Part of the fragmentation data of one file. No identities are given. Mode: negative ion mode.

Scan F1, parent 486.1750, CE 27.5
BEGIN PEAKS
78.958 100,
96.968 25,
119.049 24,
120.052 9,
163.039 13,
164.042 8,
282.039 51,
368.107 4,
486.175 28
END PEAKS

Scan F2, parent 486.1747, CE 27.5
BEGIN PEAKS
78.958 100,
96.968 28,
119.049 16,
120.052 7,
163.039 11,
164.042 6,
240.028 4,
282.039 58,
486.176 29
END PEAKS

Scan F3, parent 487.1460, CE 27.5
BEGIN PEAKS
96.959 10,
119.049 100,
163.039 71,
487.146 20
END PEAKS

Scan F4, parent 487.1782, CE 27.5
BEGIN PEAKS
102.055 4,
109.039 7,
127.050 18,
128.034 10,
145.061 100,
146.045 12,
341.109 7
END PEAKS

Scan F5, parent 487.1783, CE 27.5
BEGIN PEAKS
102.055 9,
109.039 7,
127.050 20,
128.034 13,
145.061 100,
146.045 24,
341.109 5
END PEAKS

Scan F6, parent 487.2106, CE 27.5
BEGIN PEAKS
59.012 100,
61.987 10,
71.013 10,
74.023 30,
102.055 20,
128.034 65,
187.134 15,
209.191 15,
239.130 10,
253.182 23,
271.193 17,
328.212 9,
358.225 16,
487.205 10
END PEAKS

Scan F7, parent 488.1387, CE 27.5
BEGIN PEAKS
59.012 10,
71.012 30,
85.028 10,
113.023 16,
119.049 10,
138.016 44,
146.081 17,
166.011 7,
182.079 10,
240.085 49,
362.146 100,
384.128 75,
402.139 26,
444.152 8
END PEAKS

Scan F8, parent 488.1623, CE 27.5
BEGIN PEAKS
102.055 37,
128.034 29,
145.061 8,
146.045 100
END PEAKS

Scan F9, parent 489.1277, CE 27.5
BEGIN PEAKS
59.012 17,
96.959 100
END PEAKS

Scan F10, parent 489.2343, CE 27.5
BEGIN PEAKS
59.012 100
END PEAKS

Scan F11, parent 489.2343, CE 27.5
BEGIN PEAKS
59.012 100
END PEAKS

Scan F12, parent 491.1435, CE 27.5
BEGIN PEAKS
59.012 5,
96.959 100
END PEAKS

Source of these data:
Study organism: Physcomitrium patens
MS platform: Q Exactive
Title: Reference metabolome of Physcomitrium patens, several tissues, redundant spectra removed
